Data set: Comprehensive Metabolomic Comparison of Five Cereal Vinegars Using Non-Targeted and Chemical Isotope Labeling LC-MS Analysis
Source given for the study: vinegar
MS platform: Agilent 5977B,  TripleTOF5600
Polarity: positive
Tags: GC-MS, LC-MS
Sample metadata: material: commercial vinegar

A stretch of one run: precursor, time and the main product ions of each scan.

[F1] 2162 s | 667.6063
<masses>264.2682 283.2616 283.2804 284.2660 309.2768 310.2805 353.8670 621.9056 667.6071</masses>
<heights>0.02 0.15 0.02 0.17 0.16 0.17 0.01 0.03 1.00</heights>

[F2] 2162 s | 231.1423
<masses>91.0606 98.0590 131.0720 231.1418</masses>
<heights>0.22 0.06 0.13 1.00</heights>

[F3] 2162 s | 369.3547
<masses>55.0567 81.0744 147.1198 149.1263 161.1320 189.1650 287.2613 369.3515</masses>
<heights>0.04 0.28 0.46 0.29 0.63 0.26 0.32 1.00</heights>

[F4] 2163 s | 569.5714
<masses>231.9785 283.2653 284.3012 285.2967 311.2960 312.2903 312.3105 313.3371 569.5731</masses>
<heights>0.03 0.03 0.12 0.15 0.17 0.06 0.10 0.05 1.00</heights>

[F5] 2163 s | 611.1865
<masses>73.0492 147.0639 221.0851 222.0838 266.9981 268.0003 281.0503 282.0501 355.0687 356.0688 400.9844 401.9796 416.0338 611.1835</masses>
<heights>0.10 0.11 0.30 0.18 0.38 0.32 0.30 0.24 0.47 1.00 0.11 0.23 0.12 0.79</heights>

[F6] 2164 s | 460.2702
<masses>85.0322 119.0873 135.0814 135.0891 174.0133 415.2014</masses>
<heights>0.05 1.00 0.51 0.07 0.15 0.75</heights>

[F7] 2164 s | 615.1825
<masses>223.0881 268.0000 270.9937 283.0432 284.0547 286.0594 356.0682 357.0738 358.0752 359.0643 359.0830 403.9926 405.9848 615.1838</masses>
<heights>0.13 0.22 0.11 0.15 0.45 0.15 0.08 0.30 0.40 0.60 0.09 0.14 0.09 1.00</heights>

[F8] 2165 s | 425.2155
<masses>158.9680 187.0050 343.2141 365.1750 365.2020 425.2116</masses>
<heights>0.05 0.12 0.23 0.16 0.32 1.00</heights>

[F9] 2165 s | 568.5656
<masses>70.0680 71.0861 283.2494 283.2698 284.2927 311.2957 312.3231 312.3415 568.5624</masses>
<heights>0.01 0.01 0.01 0.03 0.14 0.16 0.02 0.03 1.00</heights>

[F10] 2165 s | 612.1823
<masses>221.0831 223.0825 266.9977 267.9993 268.9964 281.0501 282.0503 283.0492 355.0703 356.0728 357.0699 402.9751 402.9940 612.1817</masses>
<heights>0.21 0.15 0.33 0.16 0.27 0.24 0.12 0.18 0.61 0.44 1.00 0.11 0.12 0.98</heights>

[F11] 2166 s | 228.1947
<masses>55.0558 67.0561 69.0693 69.0742 81.0682 81.0737 95.0844 109.1041 141.0551 210.1750</masses>
<heights>0.44 0.58 0.20 0.07 0.21 0.11 1.00 0.37 0.09 0.34</heights>

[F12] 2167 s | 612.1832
<masses>147.0637 221.0821 223.0788 266.9994 268.0008 268.9971 281.0479 283.0502 355.0668 356.0669 357.0657 402.9814 417.0327 612.1795</masses>
<heights>0.11 0.24 0.13 0.27 0.18 0.33 0.18 0.21 0.50 0.38 1.00 0.18 0.11 0.95</heights>

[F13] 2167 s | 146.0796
<masses>55.0577 57.0360 59.9311 60.9385 60.9435 62.9366 81.0314 100.9565</masses>
<heights>0.05 0.24 1.00 0.15 0.15 0.36 0.06 0.42</heights>

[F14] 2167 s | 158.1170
<masses>56.0512 56.0591 57.9391 62.0174 70.0693 84.0507 91.0567 101.0298 115.0532 142.0609 142.0673 143.0743 156.0829</masses>
<heights>0.12 0.03 0.12 0.06 0.07 0.11 0.39 0.12 0.70 0.10 0.19 1.00 0.25</heights>

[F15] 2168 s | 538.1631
<masses>147.0659 207.0331 265.0168 267.0179 281.0486 282.0539 283.0502 326.9659 328.9647 343.0146 417.0291 505.0872 505.1067 538.1597</masses>
<heights>0.30 0.30 0.21 0.22 0.91 0.37 1.00 0.26 0.33 0.22 0.42 0.22 0.39 0.25</heights>

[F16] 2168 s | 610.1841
<masses>73.0485 147.0646 221.0843 250.9653 265.0183 266.9991 281.0508 326.9659 355.0701 384.9543 400.9839 415.0318 577.1257 610.1836</masses>
<heights>0.09 0.09 0.30 0.04 0.07 0.47 0.41 0.10 1.00 0.06 0.24 0.12 0.04 0.51</heights>

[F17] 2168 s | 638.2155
<masses>281.0469 638.2228</masses>
<heights>0.13 1.00</heights>

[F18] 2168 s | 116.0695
<masses>53.0413 57.9381 58.0687 70.0669 74.9399</masses>
<heights>0.04 0.12 0.04 1.00 0.11</heights>

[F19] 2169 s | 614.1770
<masses>73.0486 221.0858 222.0868 223.0777 225.0801 267.9999 268.9975 281.0482 282.0521 356.0798 357.0688 358.0672 359.0671 614.1780</masses>
<heights>0.15 0.21 0.14 0.15 0.13 0.23 0.37 0.17 0.22 0.26 0.79 0.48 0.58 1.00</heights>

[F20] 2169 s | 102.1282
<masses>58.0676 72.0814 74.0970 102.1244</masses>
<heights>1.00 0.10 0.21 0.18</heights>

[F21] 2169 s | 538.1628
<masses>147.0647 207.0314 265.0200 267.0200 281.0508 282.0502 283.0462 326.9646 327.9672 328.9616 416.0343 417.0344 505.1060 538.1572</masses>
<heights>0.27 0.21 0.19 0.13 0.76 0.36 1.00 0.23 0.17 0.28 0.17 0.35 0.39 0.21</heights>

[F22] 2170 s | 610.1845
<masses>73.0489 147.0650 221.0840 250.9645 265.0207 266.9973 281.0505 326.9662 355.0704 400.9813 415.0334 489.0552 577.1295 610.1838</masses>
<heights>0.09 0.11 0.29 0.05 0.06 0.51 0.39 0.12 1.00 0.26 0.12 0.05 0.05 0.48</heights>

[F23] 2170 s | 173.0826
<masses>69.0509 70.0569 71.0646 72.9837 76.0220 84.9861 90.9001 103.0346 128.0623 130.0468 130.0690 158.0646 173.0847</masses>
<heights>0.14 0.17 0.48 0.25 0.46 0.03 0.14 0.77 0.20 0.10 0.07 0.07 1.00</heights>

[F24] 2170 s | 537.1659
<masses>147.0658 148.0651 265.0186 266.0226 281.0501 282.0526 282.2794 326.9664 327.9687 341.0158 342.0226 416.0383 504.1107 537.1664</masses>
<heights>0.26 0.10 0.12 0.12 0.53 1.00 0.09 0.21 0.26 0.11 0.14 0.32 0.44 0.10</heights>

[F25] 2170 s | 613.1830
<masses>222.0821 266.9987 267.9984 268.9956 269.9971 282.0526 283.0477 355.0669 356.0564 356.0749 357.0678 358.0658 401.9945 613.1780</masses>
<heights>0.20 0.18 0.19 0.21 0.16 0.24 0.15 0.33 0.18 0.42 0.55 0.69 0.17 1.00</heights>

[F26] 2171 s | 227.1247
<masses>55.0583 70.0676 77.0364 100.1071 152.0624</masses>
<heights>0.67 0.15 0.63 0.18 1.00</heights>

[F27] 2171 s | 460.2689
<masses>107.0921 119.0871 135.0806 175.0586 281.1367 291.1122 415.2224 460.2679</masses>
<heights>0.05 1.00 0.34 0.03 0.04 0.12 0.91 0.46</heights>

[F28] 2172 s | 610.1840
<masses>73.0484 147.0655 207.0337 221.0847 250.9681 265.0186 267.0000 281.0518 326.9680 355.0712 400.9860 415.0380 489.0540 610.1872</masses>
<heights>0.10 0.11 0.05 0.31 0.05 0.05 0.46 0.40 0.11 1.00 0.25 0.11 0.05 0.51</heights>

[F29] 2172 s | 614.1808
<masses>221.0828 223.0836 267.0000 268.0076 268.9951 270.0026 281.0508 283.0485 356.0723 357.0698 358.0690 359.0613 359.0786 614.1849</masses>
<heights>0.18 0.47 0.30 0.22 0.74 0.32 0.33 0.27 0.48 1.00 0.58 0.51 0.29 0.65</heights>

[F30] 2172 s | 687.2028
<masses>73.0421 73.0524 147.0585 221.0790 341.0264 341.9992 342.0214 342.9955 356.0591 430.0828 432.0727</masses>
<heights>0.07 0.34 0.19 0.54 0.15 0.15 0.74 0.60 0.46 1.00 0.50</heights>
